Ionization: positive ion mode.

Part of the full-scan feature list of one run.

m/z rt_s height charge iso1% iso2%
384.341 956 2.7e1 - - -
716.705 956 2.7e1 - - -
504.452 956 2.4e1 - - -
115.965 956 1.9e1 - - -
101.007 956 1.8e1 - - -
758.747 956 1.4e1 - - -
369.296 956 1.3e1 - - -
397.294 957 4.5e1 - - -
146.980 957 3.8e1 - - -
597.618 957 3.7e1 - - -
668.613 957 3.3e1 - - -
627.579 957 2.7e1 - - -
641.581 957 2.3e1 - - -
440.428 957 1.0e1 - - -
629.573 957 4.4e1 - - -
615.560 957 4.3e1 - - -
518.474 957 3.8e1 - - -
645.622 957 3.5e1 - - -
484.488 957 3.4e1 - - -
103.956 957 2.7e1 - - -
223.986 957 2.6e1 - - -
100.012 957 2.1e1 - - -
450.396 957 1.8e1 - - -
678.686 958 6.5e1 - - -
674.654 958 6.3e1 - - -
598.606 958 4.4e1 - - -
523.502 958 4.1e1 - - -
441.326 958 3.4e1 - - -
724.674 958 3.2e1 - - -
698.667 958 3.0e1 - - -
701.679 958 2.2e1 - - -
399.297 958 2.0e1 - - -
112.112 958 1.3e1 - - -
547.495 958 3.6e1 - - -
639.658 958 3.4e1 - - -
430.912 958 3.2e1 - - -
708.743 958 2.6e1 - - -
549.516 959 5.4e1 - - -
623.621 959 4.7e1 - - -
519.468 959 2.2e1 - - -
355.278 959 1.9e1 - - -
498.893 959 1.6e1 - - -
532.482 959 5.1e1 - - -
555.571 959 4.8e1 - - -
677.672 959 4.3e1 - - -
654.604 959 4.1e1 - - -
492.455 959 3.7e1 - - -
673.635 959 3.0e1 - - -
102.089 959 1.5e1 - - -
667.568 959 1.2e1 - - -
614.565 960 5.5e1 - - -
631.603 960 4.6e1 - - -
700.667 960 3.9e1 - - -
544.488 960 3.5e1 - - -
684.637 960 3.5e1 - - -
485.353 960 2.4e1 - - -
115.968 960 1.4e1 - - -
101.506 960 1.1e1 - - -
510.502 960 7.2e1 - - -
508.488 960 5.7e1 - - -
656.606 960 5.7e1 - - -
612.541 960 3.8e1 - - -
718.706 960 3.7e1 - - -
675.653 960 3.5e1 - - -
671.633 960 2.8e1 - - -
170.093 960 1.3e1 - - -
581.575 961 6.9e1 - - -
589.548 961 5.8e1 - - -
651.663 961 4.5e1 - - -
615.572 961 4.0e1 - - -
542.565 961 3.9e1 - - -
186.984 961 3.4e1 - - -
384.333 961 2.9e1 - - -
171.149 961 1.9e1 - - -
184.987 961 6.2e1 - - -
612.632 961 3.2e1 - - -
703.689 961 2.3e1 - - -
746.734 961 2.0e1 - - -
555.558 962 5.6e1 - - -
586.530 962 5.5e1 - - -
492.448 962 3.1e1 - - -
470.466 962 2.7e1 - - -
141.958 962 2.0e1 - - -
685.448 962 1.5e1 - - -
464.435 962 1.3e1 - - -
617.577 963 5.1e1 - - -
528.547 963 4.0e1 - - -
730.723 963 2.6e1 - - -
744.732 963 2.3e1 - - -
556.462 963 2.0e1 - - -
784.769 963 1.4e1 - - -
633.609 963 5.6e1 - - -
480.455 963 4.7e1 - - -
430.921 963 3.7e1 - - -
145.959 963 3.0e1 - - -
720.728 963 2.7e1 - - -
113.012 963 2.5e1 - - -
452.425 963 2.0e1 - - -
559.383 963 1.1e1 - - -
537.521 964 5.1e1 - - -
558.504 964 4.7e1 - - -
691.685 964 3.0e1 - - -
533.476 964 3.0e1 - - -
103.959 964 2.8e1 - - -
466.431 964 2.8e1 - - -
531.388 964 1.7e1 - - -
609.609 964 6.0e1 - - -
652.669 964 5.9e1 - - -
556.576 964 5.5e1 - - -
649.647 964 5.4e1 - - -
642.593 964 5.3e1 - - -
583.596 964 4.9e1 - - -
535.504 964 3.7e1 - - -
712.669 964 2.8e1 - - -
603.557 965 5.8e1 - - -
670.626 965 4.8e1 - - -
629.576 965 3.4e1 - - -
544.475 965 3.3e1 - - -
362.930 965 3.2e1 - - -
682.629 965 3.2e1 - - -
559.488 965 2.6e1 - - -
497.493 965 2.4e1 - - -
341.255 965 1.9e1 - - -
758.759 965 1.7e1 - - -
619.586 965 5.7e1 - - -
631.593 965 5.4e1 - - -
518.466 965 4.2e1 - - -
141.987 965 3.3e1 - - -
521.496 965 2.9e1 - - -
499.512 965 2.6e1 - - -
384.346 965 2.3e1 - - -
641.581 965 1.8e1 - - -
136.019 965 1.5e1 - - -
796.773 965 1.3e1 - - -
577.552 966 6.0e1 - - -
663.659 966 4.6e1 - - -
399.306 966 2.9e1 - - -
145.955 966 2.7e1 - - -
726.689 966 2.4e1 - - -
504.456 966 2.3e1 - - -
472.474 966 2.2e1 - - -
702.556 966 1.4e1 - - -
660.646 966 7.1e1 - - -
666.670 966 7.0e1 - - -
555.570 966 4.8e1 - - -
570.591 966 4.7e1 - - -
645.616 966 4.5e1 - - -
714.679 966 4.1e1 - - -
659.616 966 4.0e1 - - -
626.551 966 3.3e1 - - -
679.675 966 3.2e1 - - -
485.488 966 1.5e1 - - -
768.733 966 1.4e1 - - -
623.627 967 6.3e1 - - -
572.515 967 4.6e1 - - -
541.548 967 3.6e1 - - -
728.687 967 3.2e1 - - -
115.088 967 1.5e1 - - -
136.019 967 1.5e1 - - -
158.965 967 6.1e1 - - -
639.661 967 3.8e1 - - -
671.614 967 3.1e1 - - -
407.322 967 3.0e1 - - -
490.430 967 2.4e1 - - -
491.435 967 1.3e1 - - -
664.672 968 6.9e1 - - -
614.574 968 5.8e1 - - -
700.661 968 4.7e1 - - -
651.647 968 4.3e1 - - -
689.674 968 3.5e1 - - -
673.650 968 3.4e1 - - -
698.663 968 3.4e1 - - -
627.566 968 3.0e1 - - -
507.473 968 2.3e1 - - -
614.554 968 6.8e1 - - -
546.497 968 5.7e1 - - -
583.604 968 5.1e1 - - -
542.555 968 4.4e1 1 40 -
677.682 968 3.5e1 - - -
519.466 968 2.4e1 - - -
591.559 969 6.4e1 - - -
665.667 969 4.1e1 - - -
716.684 969 3.4e1 - - -
709.720 969 1.8e1 - - -
600.546 969 6.2e1 - - -
547.496 969 4.1e1 - - -
597.495 969 1.9e1 - - -
637.640 970 4.9e1 - - -
140.999 970 3.3e1 - - -
521.486 970 3.2e1 - - -
526.405 970 1.0e1 - - -
605.578 970 7.0e1 - - -
577.544 970 6.2e1 - - -
338.337 970 5.3e1 - - -
702.673 970 4.4e1 - - -
629.578 970 3.9e1 - - -
112.516 970 2.1e1 - - -
745.768 970 1.6e1 - - -
306.890 970 1.4e1 - - -
619.596 971 6.6e1 - - -
603.558 971 5.8e1 - - -
704.690 971 4.4e1 - - -
742.734 971 1.9e1 - - -
737.753 971 1.6e1 - - -
574.526 971 6.8e1 - - -
638.656 971 6.7e1 - - -
525.513 971 4.8e1 - - -
732.716 971 3.5e1 - - -
756.720 971 2.3e1 - - -
623.615 972 5.8e1 - - -
430.915 972 5.6e1 - - -
692.699 972 4.9e1 - - -
661.649 972 4.7e1 - - -
506.471 972 4.3e1 - - -
673.638 972 2.5e1 - - -
493.444 972 2.5e1 - - -
513.519 972 2.3e1 - - -
223.986 972 2.3e1 - - -
557.482 972 2.0e1 - - -
365.105 972 1.2e1 - - -
656.610 972 6.1e1 - - -
612.627 972 3.7e1 - - -
558.505 972 3.3e1 - - -
613.538 972 3.2e1 - - -
566.881 972 3.2e1 - - -
710.664 972 2.3e1 - - -
357.265 972 1.8e1 - - -
690.679 973 5.5e1 - - -
537.523 973 5.0e1 - - -
399.313 973 2.7e1 - - -
683.645 973 2.6e1 - - -
744.718 973 2.6e1 - - -
719.711 973 2.2e1 - - -
529.551 973 1.6e1 - - -
488.400 973 1.3e1 - - -
597.616 973 4.5e1 - - -
645.606 973 4.2e1 - - -
677.661 973 3.4e1 - - -
570.482 973 2.1e1 - - -
170.098 973 1.9e1 - - -
186.148 973 1.9e1 - - -
621.611 974 7.2e1 - - -
569.585 974 5.2e1 - - -
561.515 974 4.2e1 - - -
573.507 974 3.8e1 - - -
675.658 974 3.6e1 - - -
670.619 974 3.6e1 - - -
355.286 974 2.3e1 - - -
660.645 974 7.1e1 - - -
539.529 974 5.1e1 - - -
443.335 974 4.3e1 - - -
700.683 974 4.1e1 - - -
714.690 975 3.5e1 - - -
560.519 975 6.2e1 - - -
617.575 975 5.6e1 - - -
626.561 975 3.4e1 - - -
115.083 975 1.6e1 - - -
408.348 975 1.2e1 - - -
652.663 976 6.9e1 - - -
678.678 976 6.3e1 - - -
547.492 976 4.3e1 - - -
684.640 976 4.3e1 1 58 -
615.555 976 3.9e1 - - -
523.501 976 3.8e1 - - -
712.674 976 3.0e1 - - -
717.697 976 2.7e1 - - -
760.765 976 2.2e1 - - -
102.074 976 1.3e1 - - -
105.953 976 1.0e1 - - -
635.626 976 5.8e1 - - -
654.591 976 4.2e1 - - -
482.465 976 3.7e1 - - -
533.479 976 2.7e1 - - -
633.142 977 4.5e1 1 61 -
139.988 977 4.4e1 - - -
513.514 977 2.6e1 - - -
145.961 977 2.2e1 - - -
537.900 977 1.8e1 - - -
530.844 977 1.6e1 - - -
605.571 977 7.1e1 - - -
581.579 977 7.0e1 - - -
563.536 977 5.0e1 - - -
572.521 977 4.8e1 - - -
313.236 977 2.6e1 - - -
142.994 977 1.1e1 - - -
678.692 978 6.7e1 1 49 -
565.538 978 5.8e1 - - -
146.982 978 5.0e1 - - -
494.465 978 4.4e1 - - -
702.671 978 4.3e1 - - -
645.613 978 4.2e1 - - -
643.591 978 3.7e1 - - -
514.535 978 3.2e1 - - -
103.958 978 2.9e1 - - -
519.457 978 2.5e1 - - -
427.305 978 2.3e1 - - -
102.096 978 1.7e1 - - -
589.545 978 5.2e1 - - -
532.488 978 4.7e1 - - -
670.632 978 4.5e1 - - -
651.661 978 4.0e1 - - -
521.485 978 3.4e1 - - -
531.458 978 1.9e1 - - -
452.418 978 1.6e1 - - -
283.226 978 1.1e1 - - -
672.636 979 6.1e1 - - -
628.576 979 5.3e1 - - -
549.512 979 4.9e1 - - -
728.712 979 3.1e1 - - -
597.493 979 1.4e1 - - -
658.620 979 6.1e1 - - -
534.506 979 6.1e1 - - -
556.568 979 5.6e1 - - -
265.960 979 4.8e1 - - -
682.633 979 2.6e1 - - -
485.365 979 2.6e1 - - -
301.146 979 1.6e1 - - -
327.250 979 1.6e1 - - -
493.467 979 1.3e1 - - -
688.670 980 6.0e1 - - -
686.654 980 4.8e1 - - -
480.448 980 3.5e1 - - -
559.500 980 3.0e1 - - -
518.461 980 2.8e1 - - -
574.530 980 6.8e1 - - -
586.533 980 5.7e1 - - -
583.602 980 5.3e1 - - -
621.604 980 5.3e1 - - -
629.573 980 5.0e1 - - -
525.522 980 4.4e1 - - -
484.482 980 4.3e1 - - -
698.667 980 3.9e1 - - -
443.334 980 2.9e1 - - -
182.967 980 2.6e1 - - -
112.520 980 1.4e1 - - -
551.534 981 5.5e1 - - -
498.496 981 5.0e1 - - -
547.500 981 3.3e1 - - -
525.511 981 3.2e1 - - -
504.446 981 2.9e1 - - -
605.575 981 6.6e1 - - -
674.649 981 6.3e1 - - -
690.689 981 5.6e1 - - -
561.513 981 4.2e1 - - -
684.628 981 3.8e1 - - -
695.714 981 2.4e1 - - -
474.306 981 2.1e1 - - -
326.884 981 2.1e1 - - -
440.428 981 1.2e1 - - -
534.497 982 7.0e1 - - -
642.596 982 6.1e1 - - -
609.599 982 5.8e1 - - -
692.692 982 5.4e1 - - -
639.653 982 4.4e1 - - -
647.614 982 4.2e1 - - -
653.667 982 3.7e1 - - -
598.609 982 3.7e1 - - -
393.303 982 1.7e1 - - -
429.312 982 1.4e1 - - -
635.628 982 6.6e1 - - -
496.484 982 5.6e1 - - -
508.487 982 5.4e1 - - -
688.660 982 5.1e1 - - -
597.612 982 4.1e1 - - -
659.628 982 3.6e1 - - -
399.316 982 2.8e1 - - -
421.330 982 2.2e1 - - -
627.666 982 2.0e1 - - -
304.981 982 1.3e1 - - -
925.648 982 1.2e1 - - -
512.519 983 6.3e1 - - -
575.524 983 4.6e1 - - -
362.935 983 3.2e1 - - -
634.885 983 3.1e1 - - -
407.334 983 2.6e1 - - -
627.546 983 2.5e1 - - -
503.424 983 1.4e1 - - -
430.911 983 6.5e1 - - -
678.674 983 6.4e1 - - -
649.641 983 5.6e1 - - -
637.648 983 5.0e1 - - -
551.523 983 4.7e1 - - -
692.704 983 4.6e1 - - -
704.701 983 4.4e1 - - -
115.090 983 1.9e1 - - -
486.510 983 1.8e1 - - -
577.549 984 5.3e1 - - -
469.928 984 3.0e1 - - -
111.518 984 1.6e1 - - -
565.545 984 6.6e1 - - -
555.561 984 5.6e1 - - -
494.471 984 3.6e1 - - -
673.634 984 3.6e1 - - -
521.490 984 3.0e1 - - -
543.561 984 1.6e1 - - -
650.654 985 7.1e1 1 59 -
586.524 985 4.9e1 - - -
556.574 985 4.5e1 - - -
139.986 985 3.0e1 - - -
837.574 985 2.4e1 - - -
